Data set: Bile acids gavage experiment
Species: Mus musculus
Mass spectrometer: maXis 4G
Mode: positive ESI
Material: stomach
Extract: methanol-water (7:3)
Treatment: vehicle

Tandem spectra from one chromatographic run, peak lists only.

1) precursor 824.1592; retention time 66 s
```text
104.0747 2
132.1022 10
157.1315 8
203.1377 47
204.1400 5
304.1170 2
572.1346 2
622.0309 100
623.0286 18
624.0432 6
688.2331 2
```

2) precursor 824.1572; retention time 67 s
```text
105.0767 2
132.1069 5
158.1355 3
203.1374 50
204.1448 5
282.1549 3
621.9028 3
621.9550 4
622.0291 100
623.0255 18
624.0453 3
```

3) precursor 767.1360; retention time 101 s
```text
86.0964 6
146.1196 12
266.0703 5
413.9879 5
622.0287 100
623.0281 14
```

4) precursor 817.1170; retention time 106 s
```text
121.0308 5
136.0749 29
179.0724 29
196.0951 54
311.1346 10
559.7322 6
621.7898 5
622.0297 100
623.0293 11
729.1779 5
755.0957 5
781.9822 5
```

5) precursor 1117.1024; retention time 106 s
```text
136.0745 18
138.0577 4
179.0407 5
179.0693 29
196.0966 100
197.0957 4
649.2095 3
795.9050 3
852.3985 3
891.6754 3
922.0215 9
```

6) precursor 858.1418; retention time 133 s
```text
166.0844 27
167.0912 10
235.1058 10
237.1226 34
330.0780 6
407.1090 5
546.1391 5
622.0305 100
623.0255 11
```

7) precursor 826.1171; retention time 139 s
```text
188.0709 55
189.0717 8
205.0959 19
206.1040 5
621.9571 3
622.0278 100
623.0380 11
624.0179 3
```

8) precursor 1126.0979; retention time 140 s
```text
118.0658 2
142.0610 2
143.0610 2
146.0576 3
147.0695 4
159.0937 4
188.0693 84
189.0749 13
205.0970 100
206.1023 11
227.0750 5
493.1443 2
609.1857 2
922.0041 13
923.0148 5
```

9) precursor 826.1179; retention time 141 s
```text
132.0885 2
146.0612 5
159.0883 3
188.0704 64
189.0697 7
205.0960 20
206.1014 2
210.1584 2
269.1339 2
348.0245 2
622.0303 100
623.0328 16
624.0271 4
```

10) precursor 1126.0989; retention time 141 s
```text
144.0785 2
146.0594 4
188.0703 65
189.0731 6
205.0962 100
206.1007 10
622.7991 2
808.8934 2
922.0151 15
923.0186 4
```

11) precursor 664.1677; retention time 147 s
```text
164.0177 11
231.0453 15
254.0573 10
259.1152 15
261.1246 16
293.0971 39
294.1027 13
325.1038 14
357.0844 13
437.1475 100
438.1560 31
439.1512 27
440.1602 11
535.1392 25
548.1910 18
566.1267 14
566.1884 98
567.1926 16
568.1996 11
589.1279 10
622.0366 18
664.1688 37
```

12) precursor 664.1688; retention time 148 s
```text
142.0882 7
159.0585 9
177.0317 19
181.0528 8
183.0394 8
231.0406 14
254.0623 7
288.0637 7
289.0536 6
293.0950 34
306.0712 7
335.0857 7
437.1507 100
438.1575 9
439.1483 7
491.1595 7
535.1271 15
536.1294 6
566.1956 69
567.1942 24
568.1932 11
664.1724 11
```

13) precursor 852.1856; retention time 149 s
```text
84.0837 3
116.0696 7
132.1027 6
213.0882 3
229.1539 46
230.1604 11
231.1698 100
232.1786 14
283.1028 3
288.2141 4
300.7834 3
317.1846 3
349.1317 3
403.2571 4
511.1911 3
555.2990 3
622.0269 42
623.0283 10
668.9518 3
807.9966 5
833.7448 3
```

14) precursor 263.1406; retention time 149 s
```text
79.0560 7
81.0475 6
83.0618 11
84.0837 22
86.0979 14
93.0432 8
95.0650 10
103.0551 12
110.0723 100
118.0677 8
120.0791 16
133.0347 6
134.0634 7
140.0736 6
141.1005 15
152.0807 13
156.0728 6
162.0634 22
163.0853 10
178.1338 7
208.0747 6
217.0684 7
```

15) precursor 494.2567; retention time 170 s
```text
84.0479 17
86.0978 39
101.0711 15
102.0569 20
110.0692 17
129.1022 100
136.0759 80
173.1258 25
185.0928 18
187.1073 31
201.1207 21
216.1333 50
217.0851 18
224.1010 25
240.1300 16
242.1140 30
258.1076 24
265.1141 16
303.2135 27
312.1754 26
440.2720 54
473.2388 17
```

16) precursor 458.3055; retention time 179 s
```text
84.0823 9
95.0625 11
110.0728 18
112.0851 9
115.0848 8
129.1022 8
136.0760 9
140.0804 11
155.0821 10
156.0777 7
169.1080 18
175.1168 8
183.1475 17
197.1022 100
198.1092 11
199.0997 12
214.1295 24
232.1389 16
245.1856 14
345.2178 32
346.2290 7
458.3042 66
```

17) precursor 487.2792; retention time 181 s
```text
110.0720 5
120.0807 15
128.0835 8
129.0674 5
129.1015 14
130.0487 12
146.0928 6
147.0773 34
197.1285 5
209.0958 4
211.1180 4
217.1329 100
218.1367 4
219.1471 7
229.1223 5
231.1718 5
239.1131 4
240.0989 10
245.1280 48
246.1400 17
257.1207 7
344.1962 8
```

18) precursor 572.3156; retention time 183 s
```text
86.0961 15
120.0799 14
133.0623 29
171.1537 15
201.1232 100
202.1254 25
211.1414 17
213.1586 29
215.1356 28
226.1170 16
228.1318 33
229.1372 22
244.1299 20
256.1651 14
258.1069 15
315.1607 16
316.1867 15
323.1929 49
353.2052 18
370.2098 39
371.2114 32
389.2277 16
```

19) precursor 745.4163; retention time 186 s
```text
86.0995 4
129.1088 4
147.0786 5
169.0993 6
171.1120 3
187.1031 3
199.0712 3
201.0616 3
201.1198 4
211.1525 4
226.1252 6
243.1379 3
244.1204 3
248.1204 4
253.1644 9
260.1496 3
382.2141 5
399.2226 3
438.2346 3
486.2732 3
617.3596 4
745.4207 100
```

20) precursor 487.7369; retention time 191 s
```text
86.0985 36
102.0554 14
110.0724 19
129.1015 47
136.0748 38
143.1174 19
155.0829 17
173.1290 60
175.1151 13
183.1491 29
198.1205 15
201.1239 35
211.1431 47
212.1005 15
213.1237 19
215.1337 14
226.1222 19
229.1513 18
243.1333 16
279.1346 39
376.1851 100
377.1877 14
```

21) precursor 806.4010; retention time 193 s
```text
86.0983 12
129.1030 12
169.0967 26
187.1100 16
199.1068 10
202.0809 14
221.0927 12
227.0980 10
256.1653 11
257.1285 12
315.1661 15
344.1519 19
350.1245 10
350.1699 100
351.1605 16
370.2104 14
412.2203 14
437.2024 26
439.2265 17
457.2413 25
608.3143 12
806.4092 27
```

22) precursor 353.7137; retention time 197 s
```text
110.0728 50
129.0649 8
129.1049 11
136.0774 10
141.0646 14
152.1053 11
156.0771 100
157.0811 16
170.0612 6
183.1477 62
184.1497 8
196.1445 25
197.1284 68
207.0630 10
211.1416 35
214.1534 20
224.1361 12
225.1102 6
237.1326 11
249.0986 6
255.1409 19
310.2043 5
```

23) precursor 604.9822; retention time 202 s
```text
86.0967 12
110.0714 25
129.1017 7
156.0772 80
157.0806 6
169.0992 11
185.1642 100
187.1453 25
201.1195 7
213.1220 6
213.1593 56
214.1642 11
215.1352 6
247.1111 14
255.1434 22
280.1756 6
314.2089 17
357.1794 24
405.1942 9
423.2299 24
510.2667 6
603.2784 8
```

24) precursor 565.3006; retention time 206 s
```text
110.0740 36
129.1043 32
136.0755 35
183.1462 100
185.1633 74
201.0824 68
201.1215 38
211.1413 44
213.1596 37
214.1624 22
226.0799 59
227.0649 28
244.0943 55
408.2196 26
409.0836 25
427.1006 39
435.2332 74
436.2169 34
443.7551 31
499.1211 33
511.1243 38
563.3137 64
```

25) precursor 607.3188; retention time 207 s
```text
86.0989 5
102.0520 6
129.0994 6
136.0704 5
185.1628 7
187.1100 5
187.1424 5
199.1756 5
201.1239 6
213.1602 5
215.1382 29
217.1172 37
218.1222 7
229.1582 6
244.1271 100
245.1285 19
317.1814 6
320.1602 27
340.1554 5
344.1814 6
391.1949 19
605.3229 6
```

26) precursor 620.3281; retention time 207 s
```text
129.1022 20
182.0802 9
185.1642 60
201.1246 6
213.1585 19
217.1324 10
226.1169 8
243.1091 17
245.1224 10
258.1391 6
260.1590 7
293.1179 6
357.1784 9
359.1694 31
374.2002 19
376.1944 6
459.2375 6
487.2301 24
488.2245 9
601.2998 12
618.3206 100
620.3339 14
```

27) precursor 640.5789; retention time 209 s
```text
84.0823 6
86.0999 8
90.0563 4
120.0815 4
129.1026 23
136.0757 51
137.0790 5
159.0902 6
185.1642 100
186.1666 8
201.1223 5
213.1585 48
214.1638 6
217.1204 5
236.0905 4
244.1268 6
253.1175 42
254.1199 8
258.1154 4
274.1051 6
300.1919 7
389.1277 6
```

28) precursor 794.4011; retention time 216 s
```text
116.0722 6
120.0811 13
136.0725 6
183.1501 8
187.1421 22
188.1454 9
195.1146 6
211.1425 10
215.1378 17
256.1671 6
258.1438 6
261.1179 8
300.1889 19
358.1786 8
362.2086 7
371.2179 6
442.2031 8
472.2586 6
539.2465 100
540.2489 34
541.2467 12
792.4270 6
```

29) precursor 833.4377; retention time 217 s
```text
101.0717 12
183.1488 29
189.1214 15
203.1415 9
211.1431 26
226.1198 10
272.1199 12
279.1335 22
292.1287 18
307.1296 21
324.2276 22
339.2005 23
399.2579 100
400.2630 33
413.2751 34
414.2780 10
420.1850 11
435.1863 33
527.3240 14
645.3275 18
758.4068 16
833.4349 23
```

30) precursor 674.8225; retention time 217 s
```text
86.0989 21
120.0827 31
147.0734 19
182.0803 20
201.1263 15
203.0995 19
214.1178 17
215.1352 19
227.1384 19
232.1420 14
234.1087 20
235.1086 19
263.1020 100
279.1706 18
301.1445 16
348.1883 22
376.1844 36
442.2839 26
477.2245 33
494.2300 16
572.3188 19
672.3666 24
```
